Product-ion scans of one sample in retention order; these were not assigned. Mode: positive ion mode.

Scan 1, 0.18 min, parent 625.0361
weak, below 5%: [541.0092, 475.9937, 393.9720]
medium, 5-20%: [540.0058, 558.0157, 477.9898]
strong, 20-50%: [623.0317]
very strong, above 50% of base peak: [622.0287]

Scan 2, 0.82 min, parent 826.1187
weak, below 5%: [189.0745]
medium, 5-20%: [623.0303, 205.0972]
strong, 20-50%: [188.0705]
very strong, above 50% of base peak: [622.0285]

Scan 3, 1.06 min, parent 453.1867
medium, 5-20%: [146.0567, 189.0704, 199.1070, 156.0805, 244.1629, 273.1248, 183.0910, 224.1017, 302.1008, 246.1094, 247.1009, 305.1221, 321.1425, 408.2315, 362.2279, 221.0671, 338.1488, 117.0561, 202.0903, 334.1701, 196.0765, 99.0448, 304.1135, 116.0731, 198.0433, 319.1389]
strong, 20-50%: [337.1380]
very strong, above 50% of base peak: [188.0708]

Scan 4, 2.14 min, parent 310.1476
medium, 5-20%: [100.0199, 136.0765, 180.0930, 206.0055, 84.0824, 97.0627, 230.8979, 162.0918, 127.9894, 120.0439, 132.0788, 101.0716, 124.1153, 159.9766, 94.0733, 204.1078, 230.0757, 236.8785, 186.1250, 105.0054, 171.0504, 236.9932, 213.0228, 252.0414, 270.1100, 276.1132]
strong, 20-50%: [310.1475]
very strong, above 50% of base peak: [146.0260]

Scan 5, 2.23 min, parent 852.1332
weak, below 5%: [621.9698, 584.2203, 401.1701, 143.0741, 474.1367, 483.1733, 679.3367, 477.9982, 632.0792, 160.1068, 772.2214, 196.0706, 332.9675, 708.0646, 757.9495, 829.8196]
medium, 5-20%: [623.0269, 168.0830, 559.1948, 215.0561, 95.8835, 418.1306, 477.1821]
strong, 20-50%: [214.0878, 188.0719]
very strong, above 50% of base peak: [231.1119, 622.0330, 158.0967]

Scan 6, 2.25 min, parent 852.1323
weak, below 5%: [215.0899, 357.1083, 644.0396, 186.0764, 189.0793, 425.9825, 601.7003, 173.1253, 801.0776, 208.0542, 253.0962, 750.1506, 260.1049, 607.6035, 288.1609, 102.0556, 144.0612, 622.2926]
medium, 5-20%: [232.1163, 623.0338, 188.0707, 463.2188, 204.0847]
strong, 20-50%: [214.0845, 158.0974]
very strong, above 50% of base peak: [231.1133, 622.0255]

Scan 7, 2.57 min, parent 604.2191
weak, below 5%: [205.0943, 150.0302, 426.6933, 175.1437, 434.2125]
medium, 5-20%: [252.1238, 208.0962, 166.0863, 184.0773, 201.1214, 120.0781, 132.0820, 171.1153, 159.0769, 558.6564, 269.0713, 525.1471, 241.0856, 299.1281, 120.0462, 196.0693, 602.2507, 300.1237, 320.0175, 416.2357, 490.7054, 170.0184]
very strong, above 50% of base peak: [298.1288]

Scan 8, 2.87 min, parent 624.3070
weak, below 5%: [477.9897, 558.0153]
medium, 5-20%: [540.0053]
very strong, above 50% of base peak: [622.0290]

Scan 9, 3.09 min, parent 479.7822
strong, 20-50%: [187.0691, 120.0796, 159.0748, 228.1343, 132.0813, 157.1310, 177.0560, 159.1132, 246.1826, 276.1213, 157.0623, 86.0992, 147.1144, 185.1268, 224.0972, 213.1553, 254.1492, 478.2174, 282.1465, 331.1674, 209.0923, 322.1113, 240.0719]
very strong, above 50% of base peak: [229.1215, 300.1580, 333.2127, 185.1658, 130.0865]

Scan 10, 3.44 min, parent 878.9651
medium, 5-20%: [136.0770, 282.1817, 147.1152, 672.3964, 375.2208, 396.2231, 732.3805, 732.8898, 395.2599, 673.3878, 586.3620, 742.3999, 130.0843, 558.3223, 635.8163, 809.3766, 184.1515, 278.1527]
strong, 20-50%: [249.1610, 183.1488, 878.9647, 741.8948, 260.1972, 211.1445, 277.1543, 585.3652]
very strong, above 50% of base peak: [740.8906, 741.3954]

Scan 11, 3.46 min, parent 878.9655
medium, 5-20%: [742.3937, 586.3610, 732.8829, 439.2501, 250.1625, 184.1531, 673.3901, 870.4516, 792.3622, 732.3788, 367.2666, 278.1573, 147.1148]
strong, 20-50%: [249.1585, 741.8892, 211.1453, 136.0732, 585.3671, 260.1977, 375.2244, 374.2083, 282.1814, 277.1545, 326.1705]
very strong, above 50% of base peak: [740.8934, 183.1488, 741.3954, 878.9672]

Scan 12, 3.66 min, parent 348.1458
medium, 5-20%: [271.0980, 107.0488, 207.0840, 173.0634, 226.0947, 145.0637, 222.0980, 231.0846, 197.0986, 179.1298, 191.0724, 130.0928, 175.1111, 260.1558, 219.0833, 269.1035, 285.1152, 259.0701, 188.0629]
strong, 20-50%: [277.0914, 253.0870, 221.0945, 296.1000, 268.1066]
very strong, above 50% of base peak: [267.1033, 295.0977, 225.0922, 249.0904]

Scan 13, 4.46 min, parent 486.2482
medium, 5-20%: [198.1222, 196.1116]
very strong, above 50% of base peak: [197.1180]

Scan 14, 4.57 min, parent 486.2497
medium, 5-20%: [198.1208, 196.1118]
very strong, above 50% of base peak: [197.1181]

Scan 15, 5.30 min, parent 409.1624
weak, below 5%: [356.2663, 376.2777, 338.2580, 105.0814]
medium, 5-20%: [279.2794, 247.1680, 131.0853, 187.1476, 110.1054, 364.2952, 163.1113, 121.1003, 333.1705, 173.1374, 212.1580, 355.2635, 171.1234, 84.0813, 199.1475, 297.0650, 353.2407, 129.0672, 255.2101, 201.1627, 135.1169, 160.1218, 225.1241]
very strong, above 50% of base peak: [409.1630]

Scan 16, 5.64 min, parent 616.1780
weak, below 5%: [614.2692, 114.0895, 339.2725, 559.1649, 596.2686, 445.1970, 523.2877, 597.2974, 247.1716, 193.0235, 614.1815, 414.0001, 356.2780, 383.1758, 355.2613, 131.0892, 203.1944, 338.1378, 601.2504, 133.1020, 263.1711, 320.0941, 519.2762]
medium, 5-20%: [558.1666, 413.2722, 555.1685]
strong, 20-50%: [557.1617]
very strong, above 50% of base peak: [616.1763]

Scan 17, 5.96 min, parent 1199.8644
weak, below 5%: [417.2872]
medium, 5-20%: [807.5727, 808.5762, 434.2959]
strong, 20-50%: [416.2851, 433.2921]
very strong, above 50% of base peak: [415.2816]

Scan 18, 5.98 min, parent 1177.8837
weak, below 5%: [786.5944, 376.2922, 359.2848]
medium, 5-20%: [375.2892, 785.5916, 339.2675]
strong, 20-50%: [358.2819]
very strong, above 50% of base peak: [357.2785]

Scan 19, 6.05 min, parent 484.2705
weak, below 5%: [469.2451]
medium, 5-20%: [212.1385, 198.1216, 196.1117, 210.1282]
very strong, above 50% of base peak: [197.1180, 211.1337, 484.2699]

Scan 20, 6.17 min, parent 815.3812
medium, 5-20%: [129.1034, 359.0230, 439.3544, 191.1776, 355.2647, 201.1276, 440.3606, 378.0371, 339.2474, 217.1348, 136.0767, 187.1031, 696.3852, 481.3085, 373.2705, 178.0953, 228.1364, 295.1214, 769.3802, 228.1640, 306.1998, 315.0359, 237.0697, 201.1876, 745.5375]
strong, 20-50%: [361.0369]
very strong, above 50% of base peak: [815.3817, 377.0341]

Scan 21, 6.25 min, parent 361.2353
strong, 20-50%: [235.0207, 310.1781, 305.2019, 316.2982, 315.9833, 193.0982, 343.3136, 171.0815, 229.9384, 219.1879]
very strong, above 50% of base peak: [145.0957, 317.3032, 243.0961, 131.0848, 135.1183, 152.1060, 104.0604, 105.0309, 214.9553, 298.8507, 293.0833, 313.9599, 192.9777, 110.0958, 173.1355, 190.0456, 135.0848, 222.1523]

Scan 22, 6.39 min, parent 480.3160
weak, below 5%: [149.0985, 205.1504, 202.0726, 151.9802, 182.0356, 165.0556, 133.0301, 232.2077, 197.1115, 390.8181, 149.1324, 318.9231, 301.2118, 191.1475, 302.2451, 180.1097, 362.3612, 188.1191, 150.0960, 243.2616, 316.2332, 109.1027, 349.1030, 231.0258, 84.0784, 231.0925]
medium, 5-20%: [184.0756]
very strong, above 50% of base peak: [480.3163]

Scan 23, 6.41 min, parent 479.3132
weak, below 5%: [242.2482, 179.0357, 149.0925, 133.0311, 133.1031, 243.2664, 320.9099, 159.1131, 413.3248, 217.1772, 105.0742, 268.2613, 388.1823, 156.9903, 121.0996, 190.0540, 477.3850, 184.0786, 258.2007, 253.1950, 294.2513, 236.1701, 102.0937, 194.0663, 266.1593, 295.0640, 145.1010]
very strong, above 50% of base peak: [479.3119]

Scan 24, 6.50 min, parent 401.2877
weak, below 5%: [382.2718, 117.9593, 338.2806, 331.9562, 197.0011, 213.0357, 145.1032, 383.2734, 241.2062, 190.9941, 298.3022, 226.1205, 124.0495, 147.9500, 144.0842, 153.0398, 257.0521, 95.0734, 312.2904, 305.1686, 354.2820, 125.1295, 296.3660, 264.0520, 234.9874]
medium, 5-20%: [297.2972]
strong, 20-50%: [296.2946]
very strong, above 50% of base peak: [401.2878]

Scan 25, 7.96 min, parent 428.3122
weak, below 5%: [165.0905, 123.1204, 83.0606, 133.0849, 160.0007, 196.9902, 159.0774, 184.0119, 208.9928, 263.2320, 203.0280, 281.9748, 260.9902, 301.2191, 255.0698, 131.0461, 175.0730, 189.0044, 119.0849]
medium, 5-20%: [426.2853, 149.0938, 121.0805, 189.1299, 149.0590, 191.0016, 271.2353]
very strong, above 50% of base peak: [120.0798, 166.0852]

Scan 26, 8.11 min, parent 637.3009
weak, below 5%: [338.0251]
medium, 5-20%: [526.1798, 469.1152, 147.1156, 394.0880, 239.0452, 583.2460]
strong, 20-50%: [525.1769, 393.0840, 337.0214, 582.2416, 637.3007]
very strong, above 50% of base peak: [581.2387]

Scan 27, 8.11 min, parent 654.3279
weak, below 5%: [469.1144, 639.3065, 394.0863, 239.0432]
medium, 5-20%: [638.3039, 337.0230, 583.2460, 526.1785]
strong, 20-50%: [525.1756, 582.2419, 393.0846]
very strong, above 50% of base peak: [581.2390, 637.3013]

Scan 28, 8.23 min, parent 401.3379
weak, below 5%: [151.0752, 121.0652, 149.0955]
medium, 5-20%: [191.1045, 138.0633, 163.0758, 109.0633]
strong, 20-50%: [177.0905]
very strong, above 50% of base peak: [137.0584]

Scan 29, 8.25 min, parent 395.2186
medium, 5-20%: [148.9630, 158.9947, 167.0365, 156.9783, 130.9979, 116.9718, 199.0275, 181.0507, 153.0214, 195.0660, 313.1671, 150.9564, 157.0167, 187.0224, 149.0095, 134.9927, 178.9984, 217.0359]
strong, 20-50%: [170.9949, 176.9863, 173.0092, 177.0032, 191.0180, 191.0000, 185.0100, 203.0213]
very strong, above 50% of base peak: [189.0043, 174.9888]

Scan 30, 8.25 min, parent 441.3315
medium, 5-20%: [179.0691, 177.0873, 176.0466, 439.3192, 135.1162, 165.0907, 269.0672, 189.0076, 184.8897, 201.1537, 152.0804, 230.1781, 193.0141, 213.0952, 204.1740, 158.9756, 163.1493, 163.0771, 204.9605, 105.0734, 342.0210, 422.3048, 187.1145, 193.1141, 215.1779]
strong, 20-50%: [158.0330, 305.2789]
very strong, above 50% of base peak: [441.3299]

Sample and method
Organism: Mus musculus
MS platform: impact
Sample: method: C18 RP-UHPLC, Bruker Maxis Impact, positive ESI; health: healthy; material: caecum tissue; extract: methanol-water (1:1)
Project: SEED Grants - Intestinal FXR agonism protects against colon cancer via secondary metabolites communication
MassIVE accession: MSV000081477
